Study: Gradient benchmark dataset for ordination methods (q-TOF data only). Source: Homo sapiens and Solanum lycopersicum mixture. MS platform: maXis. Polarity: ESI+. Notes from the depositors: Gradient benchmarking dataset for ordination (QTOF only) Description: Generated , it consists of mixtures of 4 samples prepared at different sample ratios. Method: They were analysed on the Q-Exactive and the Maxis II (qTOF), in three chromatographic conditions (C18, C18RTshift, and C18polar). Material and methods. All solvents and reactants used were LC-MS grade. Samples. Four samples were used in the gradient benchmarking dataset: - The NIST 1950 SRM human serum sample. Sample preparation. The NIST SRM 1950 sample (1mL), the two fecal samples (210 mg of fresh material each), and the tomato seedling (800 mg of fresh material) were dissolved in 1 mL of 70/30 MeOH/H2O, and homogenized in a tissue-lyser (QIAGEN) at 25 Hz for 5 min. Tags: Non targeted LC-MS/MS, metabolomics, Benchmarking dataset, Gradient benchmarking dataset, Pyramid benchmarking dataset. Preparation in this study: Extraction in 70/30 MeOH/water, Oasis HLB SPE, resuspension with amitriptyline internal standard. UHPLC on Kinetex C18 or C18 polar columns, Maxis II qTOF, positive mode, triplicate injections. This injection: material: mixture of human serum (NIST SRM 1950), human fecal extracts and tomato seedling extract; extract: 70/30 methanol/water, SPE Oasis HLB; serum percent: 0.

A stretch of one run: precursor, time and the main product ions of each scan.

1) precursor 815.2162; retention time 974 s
strong (>30%): 225.0454 239.0935 299.0613 355.0700 356.0731
medium (5-30%): 133.0909 149.0432 150.0469 167.0561 168.0623 184.0698 221.0824 226.0451 240.0929 281.0529 285.0070 286.0076 300.0591 344.9730 357.0678 359.0287 360.0317 361.0293 377.2736 415.0331 417.0427 418.9957 420.9849

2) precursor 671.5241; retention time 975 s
strong (>30%): 277.2518 295.2632 671.5207
medium (5-30%): 113.0605 189.0121 278.2557 296.2731 309.2414 321.2449 377.2669 611.4366 611.5114 613.4876 669.4797 669.5361
weak (<5%): 95.0294 120.0587 133.1034 149.0994 223.0926 279.2578 332.2210 333.2374 339.2660 393.2550 573.5040 612.4755 612.5190

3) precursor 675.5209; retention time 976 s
strong (>30%): 321.2388 377.2672 675.5172
medium (5-30%): 125.0207 277.2574 295.2556 322.2393 323.2491 378.2723 401.2639 573.4820 672.5204 673.5174 673.5537
weak (<5%): 111.1185 113.0626 121.0956 129.0499 201.1615 202.0555 253.1365 320.2652 323.1837 337.0885 377.2142 403.2857 589.5771 617.5052

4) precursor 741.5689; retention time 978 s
strong (>30%): 741.5638
medium (5-30%): 95.0847 107.0461 137.1319 165.0898 183.0621 223.1084 265.2477 279.2418 281.0517 281.0949 293.1608 302.0850 321.2711 325.1779 401.2037 573.4927 575.4500 626.5073 639.5320 681.5405 725.4143 739.5557 739.6000

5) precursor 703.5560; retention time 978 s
strong (>30%): 403.2805 703.5494
medium (5-30%): 109.1029 113.0582 321.2449 321.2812 323.2612 343.2068 404.2867 405.2835 573.4978 701.5317
weak (<5%): 117.9657 135.0129 147.0863 151.1496 157.1033 181.0807 223.0952 223.1604 235.1025 311.1603 404.2254 437.3938 445.2429 616.5522 700.4276 701.4719

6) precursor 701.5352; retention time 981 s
strong (>30%): 403.2820 701.5362
medium (5-30%): 321.2413 322.2506 404.2858 417.2614 573.4888 575.5014 599.4938 641.4885 698.5615 699.5328
weak (<5%): 99.0436 123.1149 125.0245 164.0750 167.1094 194.9944 210.9918 249.2201 258.2429 323.2723 339.1214 357.2852 359.2560 401.2609 405.2959 601.5234

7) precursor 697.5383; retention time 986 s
strong (>30%): 697.5376
medium (5-30%): 335.2651 417.2655 637.5085 695.5375
weak (<5%): 85.1062 97.1005 109.1011 136.1230 153.1296 161.1365 163.1167 183.0629 209.0643 211.1525 255.2045 290.2115 299.2421 301.2544 323.1254 339.2935 363.3063 403.2715 407.1918 637.5584 638.5271 639.5011 694.5984

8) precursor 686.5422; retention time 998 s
strong (>30%): 323.2582 575.5099 683.5469 686.5443
medium (5-30%): 115.9601 123.0465 136.1177 164.0042 169.0288 171.0410 181.0560 201.0141 202.0450 234.0934 237.1082 261.2207 291.1556 297.0692 311.2527 335.1628 395.1775 403.2901 405.2852 413.2122 605.5167 622.0331 625.4991 628.5296

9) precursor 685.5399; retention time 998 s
strong (>30%): 685.5401
medium (5-30%): 125.0632 186.1366 261.2305 263.2380 317.2566 323.2543 351.1954 375.1898 401.2726 403.2841 573.4828 575.4940 682.5410 683.4900 683.5409
weak (<5%): 134.1135 187.1083 206.0814 216.0656 233.1273 279.2218 308.2477 323.2119 335.1601 385.2795 433.2291 625.5063

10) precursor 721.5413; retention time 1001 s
strong (>30%): 721.5346
medium (5-30%): 148.9966 169.0900 189.1628 193.0792 205.0443 255.1237 275.2158 283.1377 299.2670 360.2627 375.2495 377.2052 401.2496 445.2927 446.2987 495.2781 551.3332 719.5352
weak (<5%): 146.9820 275.2434 300.2867 309.1353 331.0997 356.1946 359.2620 496.2681

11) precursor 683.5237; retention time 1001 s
strong (>30%): 401.2695 681.5091 683.5170
medium (5-30%): 105.0722 113.0600 117.0679 145.1026 175.1502 187.1469 257.2175 321.2392 323.2517 385.2657 402.2145 402.2758 573.4850 621.4857 623.4936 625.5233 680.5443
weak (<5%): 113.1029 119.0880 303.2546 304.2696 319.2587 324.2577 403.2682 622.4943

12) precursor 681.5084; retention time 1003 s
strong (>30%): 401.2665 681.5047
medium (5-30%): 402.2716
weak (<5%): 113.0583 125.0184 299.2372 321.2471 401.1871 403.2713

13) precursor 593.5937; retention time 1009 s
strong (>30%): 310.3101
medium (5-30%): 265.0983 282.2809 309.3253 311.3106 327.3364 328.3350
weak (<5%): 112.0303 154.8234 201.0922 267.1215 287.0227 310.2463 312.6980 317.2207 321.1282 327.2938 338.3552 361.1502 435.2618 503.3357 532.4095 533.1699 593.6011

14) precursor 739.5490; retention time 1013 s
strong (>30%): 739.5474
medium (5-30%): 377.2646
weak (<5%): 105.0718 107.0891 188.9867 195.1245 201.0423 215.1288 238.1589 250.1213 251.1239 291.1776 335.1740 358.1691 378.2709 403.3071 421.1547 421.2476 437.1664 471.0720 679.5219 694.6155 737.5061 737.5538
